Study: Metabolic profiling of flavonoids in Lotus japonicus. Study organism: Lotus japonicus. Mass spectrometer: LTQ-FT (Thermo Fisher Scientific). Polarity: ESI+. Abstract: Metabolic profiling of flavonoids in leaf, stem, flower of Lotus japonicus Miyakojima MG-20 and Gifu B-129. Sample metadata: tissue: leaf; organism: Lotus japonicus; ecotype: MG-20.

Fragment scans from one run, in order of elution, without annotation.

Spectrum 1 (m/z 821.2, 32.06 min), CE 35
<peaks>
675.1,100
676.1,35
389.0,24
390.1,4
677.0,3
441.9,3
441.7,3
439.9,2
</peaks>

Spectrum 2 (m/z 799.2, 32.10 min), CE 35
<peaks>
432.9,100
287.0,90
595.0,6
652.9,4
594.8,4
745.3,3
781.2,3
728.9,3
668.7,2
</peaks>

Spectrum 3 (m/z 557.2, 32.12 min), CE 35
<peaks>
377.9,100
540.0,80
471.4,10
471.7,7
541.1,6
462.1,5
540.9,5
546.4,5
503.5,4
462.4,4
546.9,4
546.7,4
378.6,4
379.0,4
540.6,3
515.4,3
378.8,3
547.3,3
</peaks>

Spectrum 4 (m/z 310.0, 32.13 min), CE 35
<peaks>
281.9,100
246.0,76
267.8,70
244.0,40
203.9,24
245.0,22
246.9,18
280.9,16
201.9,14
282.9,13
209.0,10
176.9,10
289.5,9
266.8,8
268.8,6
210.0,6
207.9,5
211.0,5
</peaks>

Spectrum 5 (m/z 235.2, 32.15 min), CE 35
<peaks>
86.0,100
86.9,5
</peaks>

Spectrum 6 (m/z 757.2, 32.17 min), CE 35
<peaks>
287.0,100
433.0,89
594.8,47
433.9,10
595.9,8
595.7,8
287.9,7
448.9,5
579.2,4
</peaks>

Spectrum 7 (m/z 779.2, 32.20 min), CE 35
<peaks>
471.0,100
472.0,19
617.0,4
473.0,3
</peaks>

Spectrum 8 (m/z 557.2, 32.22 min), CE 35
<peaks>
377.9,100
540.1,89
462.2,21
541.0,13
471.8,13
462.5,9
378.9,9
456.2,9
379.1,6
537.5,5
503.2,4
543.0,4
461.9,4
503.3,4
537.2,4
514.8,4
539.2,4
471.4,4
</peaks>

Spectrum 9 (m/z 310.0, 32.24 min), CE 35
<peaks>
281.9,100
246.0,63
267.9,55
244.0,28
203.9,19
245.0,15
247.0,14
280.9,14
201.9,13
282.9,10
176.9,10
266.9,7
268.9,7
208.9,6
209.1,6
179.9,5
175.0,5
208.0,5
</peaks>

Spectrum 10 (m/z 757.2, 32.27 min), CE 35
<peaks>
433.0,100
287.0,93
594.9,46
433.9,9
448.9,7
288.0,6
596.0,6
579.1,3
577.1,3
</peaks>

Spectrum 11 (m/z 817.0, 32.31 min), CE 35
<peaks>
439.9,100
441.9,51
437.9,46
345.9,21
440.9,16
343.9,15
533.9,14
438.9,10
242.0,9
347.8,9
457.2,8
442.9,7
531.8,7
459.5,5
786.4,5
621.0,5
619.1,5
243.9,5
</peaks>

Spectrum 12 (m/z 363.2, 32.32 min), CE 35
<peaks>
345.0,100
296.1,22
331.0,10
296.5,6
345.9,3
297.1,2
332.1,2
</peaks>

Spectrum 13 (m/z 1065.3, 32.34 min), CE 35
<peaks>
433.0,100
1037.7,83
994.6,75
615.0,72
432.8,71
994.4,71
948.5,58
1038.3,58
632.4,55
948.4,50
632.6,48
452.7,41
863.5,39
303.0,38
470.9,38
632.9,36
452.9,36
470.7,33
</peaks>

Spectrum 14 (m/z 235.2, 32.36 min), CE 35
<peaks>
85.9,100
87.0,4
</peaks>

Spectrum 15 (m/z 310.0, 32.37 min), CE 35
<peaks>
281.9,100
267.8,63
246.0,58
244.0,28
203.9,21
244.9,17
176.9,14
247.0,14
280.9,14
201.9,13
283.0,9
209.0,9
268.9,7
208.0,7
266.9,4
174.9,4
202.9,4
210.0,4
</peaks>

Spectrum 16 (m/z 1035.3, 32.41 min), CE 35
<peaks>
433.0,100
585.1,81
991.3,70
1003.9,67
602.8,66
602.6,57
991.1,51
432.6,48
810.9,47
999.9,43
1013.6,43
440.4,41
440.8,41
422.9,39
1017.2,38
422.7,35
606.6,34
934.3,32
</peaks>

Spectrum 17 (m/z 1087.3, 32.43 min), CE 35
<peaks>
941.1,100
655.2,42
942.1,40
656.2,13
943.1,11
657.1,5
</peaks>

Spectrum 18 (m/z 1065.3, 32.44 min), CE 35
<peaks>
433.0,100
614.7,61
615.0,54
632.8,49
994.6,46
1037.5,45
995.6,38
948.5,37
1038.4,35
338.9,29
949.5,28
995.3,27
1038.8,27
949.8,27
863.3,26
1047.0,26
453.0,25
863.5,25
</peaks>

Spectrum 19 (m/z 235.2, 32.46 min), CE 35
<peaks>
86.0,100
86.9,5
</peaks>

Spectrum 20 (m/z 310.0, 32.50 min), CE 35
<peaks>
281.9,100
245.9,89
267.8,78
243.9,35
245.0,30
203.9,27
246.9,27
176.9,22
201.9,20
280.9,19
282.9,13
209.0,13
266.8,11
208.0,9
180.0,8
268.8,7
202.9,6
211.0,5
</peaks>

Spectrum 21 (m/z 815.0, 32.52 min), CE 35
<peaks>
439.8,100
437.9,78
441.8,20
343.8,17
345.9,17
533.9,14
438.9,11
440.9,11
531.9,11
531.7,10
241.9,10
341.8,5
457.1,5
619.0,5
616.8,5
457.4,5
455.5,5
348.0,4
</peaks>

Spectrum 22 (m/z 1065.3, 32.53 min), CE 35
<peaks>
1043.7,100
1037.5,79
863.4,75
994.5,75
948.5,59
433.0,56
1038.7,55
614.7,53
994.3,52
948.3,49
1039.5,43
856.3,39
864.6,38
1029.7,35
949.5,35
949.8,32
1018.4,30
950.4,29
</peaks>

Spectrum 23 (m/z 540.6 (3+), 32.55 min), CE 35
<peaks>
736.3,100
736.8,87
737.3,31
491.4,22
491.1,20
509.7,15
525.4,10
525.7,7
679.8,7
497.7,6
498.2,5
626.3,4
525.9,4
680.2,4
522.0,3
456.1,3
555.2,3
404.6,3
</peaks>

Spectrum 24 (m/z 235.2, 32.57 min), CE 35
<peaks>
85.9,100
86.9,6
</peaks>

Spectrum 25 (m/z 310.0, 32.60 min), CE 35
<peaks>
281.8,100
246.0,76
267.9,67
244.0,30
203.9,21
245.0,21
246.9,15
247.1,14
280.9,14
201.9,13
282.9,12
209.0,11
176.9,11
268.9,7
210.0,6
175.1,6
239.9,6
266.7,6
</peaks>

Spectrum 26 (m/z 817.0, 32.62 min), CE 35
<peaks>
439.9,100
437.9,35
441.9,35
534.0,12
440.9,12
438.9,11
345.9,9
533.7,9
343.9,9
535.9,8
531.8,7
242.0,6
244.0,6
785.4,6
619.1,5
786.3,5
347.9,5
457.4,4
</peaks>

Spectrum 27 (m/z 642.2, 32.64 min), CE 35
<peaks>
558.7,100
606.6,48
558.1,42
378.9,39
191.0,25
589.1,19
557.7,19
588.8,18
232.9,14
623.9,14
571.0,13
623.1,13
594.9,10
622.5,10
623.6,9
629.7,9
628.1,9
597.1,8
</peaks>

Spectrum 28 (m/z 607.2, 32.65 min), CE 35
<peaks>
448.1,100
397.2,49
577.2,19
436.0,17
368.1,13
195.0,7
365.0,7
365.3,7
236.0,5
589.0,4
475.9,3
571.3,3
592.2,3
404.0,3
174.0,3
591.0,3
224.0,3
395.1,2
</peaks>

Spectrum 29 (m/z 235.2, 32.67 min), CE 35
<peaks>
85.9,100
86.9,6
</peaks>

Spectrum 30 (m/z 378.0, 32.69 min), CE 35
<peaks>
309.9,100
310.9,14
308.9,14
308.0,3
</peaks>

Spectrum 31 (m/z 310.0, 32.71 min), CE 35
<peaks>
281.9,100
246.0,66
267.9,58
243.9,39
247.0,25
203.9,22
245.0,19
202.0,13
280.9,13
282.9,10
176.8,10
209.0,10
266.8,8
208.0,7
203.0,6
174.8,6
180.0,5
268.8,5
</peaks>

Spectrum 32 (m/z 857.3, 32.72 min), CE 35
<peaks>
287.0,100
432.9,87
837.8,23
837.2,15
838.4,8
838.8,7
822.6,6
806.3,5
834.1,5
840.3,5
693.1,4
839.3,4
711.1,4
712.0,4
710.9,4
449.0,3
702.7,3
681.1,3
</peaks>

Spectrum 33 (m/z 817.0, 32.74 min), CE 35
<peaks>
440.0,100
441.9,45
437.9,40
441.0,17
345.9,16
533.8,14
618.8,14
347.8,11
619.1,10
439.0,9
242.0,9
786.4,7
457.5,6
343.9,6
442.9,6
531.9,5
736.2,5
535.8,4
</peaks>

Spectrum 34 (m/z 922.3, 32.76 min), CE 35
<peaks>
432.9,100
287.0,82
775.1,20
776.1,19
489.1,17
776.3,14
903.0,8
774.7,7
777.0,7
389.0,7
776.9,6
844.7,6
774.0,6
874.8,6
908.5,6
864.8,5
489.9,5
849.7,5
</peaks>

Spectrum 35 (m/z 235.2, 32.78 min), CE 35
<peaks>
85.9,100
86.9,6
</peaks>

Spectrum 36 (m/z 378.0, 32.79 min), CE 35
<peaks>
309.9,100
308.9,16
310.9,11
307.9,4
</peaks>

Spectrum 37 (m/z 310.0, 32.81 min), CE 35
<peaks>
281.9,100
267.8,69
246.0,67
244.0,31
203.9,25
245.0,22
246.9,16
202.0,15
280.9,15
282.9,13
176.9,8
209.0,8
266.9,7
268.9,6
174.9,5
208.0,5
202.9,5
211.0,4
</peaks>

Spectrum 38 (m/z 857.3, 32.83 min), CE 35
<peaks>
287.0,100
432.9,91
837.2,13
837.9,8
838.6,5
844.8,4
594.8,4
838.4,4
839.0,4
434.0,4
829.7,4
839.6,3
807.8,3
836.7,3
810.5,3
633.1,3
810.8,2
811.6,2
</peaks>

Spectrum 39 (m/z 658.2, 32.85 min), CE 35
<peaks>
355.0,100
592.5,51
592.8,50
622.7,44
622.4,43
446.7,25
622.0,19
592.1,18
637.7,10
605.0,10
201.0,10
641.1,8
337.2,7
356.2,7
640.7,7
604.4,6
621.2,6
623.5,5
</peaks>

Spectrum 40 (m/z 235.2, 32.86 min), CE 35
<peaks>
86.0,100
87.0,7
</peaks>

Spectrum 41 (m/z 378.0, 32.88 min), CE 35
<peaks>
309.9,100
308.9,14
310.9,13
307.9,4
</peaks>

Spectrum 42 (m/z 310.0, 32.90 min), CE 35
<peaks>
281.9,100
246.0,67
267.8,58
243.9,31
244.9,19
203.9,19
282.9,16
246.9,16
280.9,14
201.9,13
208.9,11
266.8,9
208.0,9
175.0,8
176.9,7
268.9,6
224.9,5
210.9,4
</peaks>

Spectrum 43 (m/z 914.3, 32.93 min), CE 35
<peaks>
287.0,100
432.9,86
872.2,15
894.7,8
866.7,6
899.4,6
480.0,6
824.8,5
886.3,5
767.8,5
816.6,5
865.0,5
594.7,5
854.9,5
829.8,5
901.4,4
320.0,4
756.0,4
</peaks>

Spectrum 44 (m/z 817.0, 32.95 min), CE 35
<peaks>
439.9,100
441.9,41
437.9,39
345.9,18
440.9,16
533.9,10
343.9,9
438.9,8
347.8,8
533.6,7
535.8,7
241.9,6
619.0,6
536.0,6
621.0,5
457.6,5
532.0,5
457.3,5
</peaks>

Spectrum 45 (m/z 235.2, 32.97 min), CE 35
<peaks>
86.0,100
87.0,6
</peaks>

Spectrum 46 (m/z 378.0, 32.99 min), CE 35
<peaks>
309.9,100
308.9,13
310.9,11
307.9,4
</peaks>

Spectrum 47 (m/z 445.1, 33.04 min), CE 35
<peaks>
353.0,100
177.0,80
268.8,47
426.8,38
335.0,15
313.9,8
201.0,4
295.9,4
428.1,3
270.0,3
429.0,2
280.9,2
</peaks>

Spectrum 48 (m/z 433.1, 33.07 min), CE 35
<peaks>
287.0,100
288.0,15
</peaks>

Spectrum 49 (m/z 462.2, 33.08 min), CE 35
<peaks>
444.6,100
426.8,35
268.6,31
177.0,31
268.9,30
352.9,25
330.0,19
445.6,11
245.1,10
445.8,10
445.4,8
442.9,6
427.9,5
354.0,4
269.8,3
427.6,3
334.8,3
335.0,3
</peaks>

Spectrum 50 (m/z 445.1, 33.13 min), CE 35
<peaks>
353.0,100
177.0,73
426.8,52
269.0,30
268.6,25
334.9,16
200.9,8
348.9,6
370.0,5
144.8,5
335.4,4
350.7,4
409.1,4
436.8,4
425.9,3
357.6,3
409.0,3
383.2,3
</peaks>

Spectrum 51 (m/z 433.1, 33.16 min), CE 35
<peaks>
287.0,100
288.0,13
</peaks>

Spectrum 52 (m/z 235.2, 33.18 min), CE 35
<peaks>
86.0,100
87.0,4
</peaks>

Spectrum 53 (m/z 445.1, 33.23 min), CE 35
<peaks>
352.9,100
176.9,70
268.8,45
426.9,38
426.6,36
268.4,13
335.1,12
334.9,12
444.8,6
313.1,6
428.8,5
256.8,5
414.1,5
268.1,4
409.1,4
373.4,4
353.9,4
423.6,4
</peaks>

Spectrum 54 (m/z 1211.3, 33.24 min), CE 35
<peaks>
617.0,100
471.0,15
618.1,12
911.8,2
</peaks>

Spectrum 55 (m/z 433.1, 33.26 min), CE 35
<peaks>
287.0,100
288.0,13
</peaks>

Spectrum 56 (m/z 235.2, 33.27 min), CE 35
<peaks>
85.9,100
86.9,4
</peaks>

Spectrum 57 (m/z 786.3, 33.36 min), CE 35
<peaks>
588.8,100
559.0,99
541.0,24
522.9,20
311.1,19
323.1,18
589.9,13
560.0,12
589.7,12
751.0,10
377.1,6
401.1,5
335.1,5
400.9,5
347.0,5
505.0,4
325.0,4
419.0,4
</peaks>

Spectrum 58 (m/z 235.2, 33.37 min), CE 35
<peaks>
85.9,100
87.0,5
</peaks>

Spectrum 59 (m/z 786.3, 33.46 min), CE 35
<peaks>
588.9,100
559.1,93
609.1,27
541.0,20
522.9,18
523.2,18
311.1,17
323.1,16
590.1,15
589.8,15
560.0,13
401.1,11
610.1,8
610.3,8
505.0,8
607.1,8
377.1,6
751.0,5
</peaks>

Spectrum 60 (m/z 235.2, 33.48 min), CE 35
<peaks>
85.9,100
86.9,5
</peaks>
